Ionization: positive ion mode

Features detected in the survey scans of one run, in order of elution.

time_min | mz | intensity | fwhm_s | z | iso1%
13.10 | 145.959 | 2.0e1 | 9 | - | -
13.10 | 138.983 | 1.3e1 | 2 | - | -
13.12 | 112.519 | 2.7e1 | 4 | - | -
13.12 | 295.904 | 1.2e1 | 6 | - | -
13.12 | 101.067 | 1.2e1 | 5 | - | -
13.15 | 128.951 | 1.4e1 | 5 | - | -
13.15 | 367.368 | 1.1e1 | 4 | - | -
13.16 | 366.370 | 2.0e1 | 4 | - | -
13.17 | 111.980 | 1.1e1 | 6 | - | -
13.17 | 145.953 | 1.5e1 | 5 | - | -
13.17 | 137.968 | 1.5e1 | 6 | - | -
13.18 | 241.885 | 2.5e1 | 14 | - | -
13.18 | 223.998 | 1.6e1 | 6 | - | -
13.18 | 156.993 | 1.2e1 | 6 | - | -
13.18 | 110.521 | 9.1e0 | 3 | - | -
13.20 | 112.967 | 1.1e1 | 9 | - | -
13.20 | 163.997 | 9.1e0 | 2 | - | -
13.23 | 112.517 | 3.0e1 | 42 | - | -
13.23 | 256.919 | 1.2e1 | 5 | - | -
13.23 | 117.963 | 1.0e1 | 6 | - | -
13.24 | 141.985 | 3.6e1 | 6 | - | -
13.24 | 245.880 | 1.7e1 | 5 | - | -
13.27 | 137.968 | 1.5e1 | 5 | - | -
13.28 | 140.998 | 3.5e1 | 13 | - | -
13.28 | 165.984 | 1.6e1 | 4 | - | -
13.28 | 101.508 | 1.5e1 | 5 | - | -
13.28 | 243.889 | 3.0e1 | 12 | - | -
13.28 | 117.959 | 1.7e1 | 6 | - | -
13.28 | 295.896 | 9.1e0 | 3 | - | -
13.29 | 110.017 | 2.3e1 | 4 | - | -
13.29 | 142.989 | 1.4e1 | 7 | - | -
13.30 | 138.980 | 1.1e1 | 6 | - | -
13.33 | 141.960 | 3.0e1 | 13 | - | -
13.34 | 337.278 | 1.2e1 | 5 | - | -
13.34 | 145.956 | 2.4e1 | 14 | - | -
13.34 | 223.995 | 1.8e1 | 4 | - | -
13.34 | 128.954 | 1.3e1 | 9 | - | -
13.35 | 165.990 | 2.4e1 | 6 | - | -
13.35 | 153.965 | 9.1e0 | 2 | - | -
13.38 | 111.984 | 1.0e1 | 5 | - | -
13.38 | 291.887 | 9.1e0 | 9 | - | -
13.39 | 243.884 | 3.5e1 | 6 | - | -
13.39 | 125.972 | 1.0e1 | 12 | - | -
13.41 | 137.966 | 1.8e1 | 8 | - | -
13.41 | 256.923 | 1.5e1 | 4 | - | -
13.43 | 141.960 | 2.4e1 | 4 | - | -
13.43 | 284.911 | 1.7e1 | 5 | - | -
13.43 | 156.991 | 1.7e1 | 3 | - | -
13.45 | 223.993 | 1.9e1 | 7 | - | -
13.45 | 153.962 | 1.0e1 | 7 | - | -
13.47 | 313.906 | 1.1e1 | 4 | - | -
13.48 | 101.508 | 1.1e1 | 14 | - | -
13.48 | 552.558 | 9.6e0 | 5 | - | -
13.50 | 241.890 | 2.2e1 | 7 | - | -
13.50 | 117.963 | 1.2e1 | 13 | - | -
13.52 | 245.879 | 1.9e1 | 3 | - | -
13.53 | 186.983 | 3.2e1 | 5 | - | -
13.53 | 141.958 | 3.1e1 | 6 | - | -
13.53 | 309.208 | 1.2e1 | 3 | - | -
13.55 | 313.911 | 1.8e1 | 4 | - | -
13.55 | 101.071 | 1.8e1 | 13 | - | -
13.56 | 113.963 | 2.3e1 | 6 | - | -
13.56 | 223.988 | 2.0e1 | 5 | - | -
13.57 | 137.968 | 9.1e0 | 5 | - | -
13.58 | 505.258 | 3.8e1 | 4 | - | -
13.58 | 165.993 | 2.4e1 | 9 | - | -
13.59 | 284.916 | 1.6e1 | 3 | - | -
13.59 | 270.097 | 1.4e1 | 14 | - | -
13.59 | 101.504 | 1.3e1 | 4 | - | -
13.59 | 149.022 | 9.1e0 | 4 | - | -
13.61 | 114.015 | 1.6e1 | 7 | - | -
13.61 | 101.012 | 1.0e1 | 4 | - | -
13.61 | 113.967 | 2.8e1 | 5 | - | -
13.61 | 158.964 | 2.1e1 | 7 | - | -
13.62 | 141.961 | 2.6e1 | 5 | - | -
13.62 | 286.907 | 1.1e1 | 5 | - | -
13.63 | 290.608 | 1.1e1 | 9 | - | -
13.64 | 115.965 | 2.9e1 | 4 | - | -
13.64 | 154.971 | 1.5e1 | 6 | - | -
13.64 | 466.268 | 1.3e1 | 9 | - | -
13.64 | 137.965 | 1.0e1 | 2 | - | -
13.65 | 113.016 | 3.1e1 | 54 | - | -
13.65 | 537.198 | 1.0e1 | 7 | - | -
13.67 | 243.887 | 3.5e1 | 16 | - | -
13.67 | 539.190 | 3.3e1 | 9 | - | -
13.67 | 465.260 | 4.2e1 | 13 | - | -
13.68 | 447.249 | 4.7e1 | 5 | - | -
13.68 | 312.266 | 3.5e1 | 10 | - | -
13.69 | 465.266 | 4.2e1 | 7 | - | -
13.70 | 284.912 | 2.2e1 | 5 | - | -
13.70 | 165.985 | 1.7e1 | 3 | - | -
13.71 | 142.992 | 2.1e1 | 11 | - | -
13.71 | 223.995 | 2.0e1 | 4 | - | -
13.71 | 101.072 | 1.7e1 | 5 | - | -
13.72 | 112.516 | 2.5e1 | 7 | - | -
13.72 | 256.910 | 1.1e1 | 4 | - | -
13.72 | 140.997 | 4.5e1 | 24 | - | -
13.72 | 284.920 | 1.5e1 | 5 | - | -
13.72 | 448.262 | 1.0e1 | 4 | - | -
13.73 | 137.968 | 1.3e1 | 4 | - | -
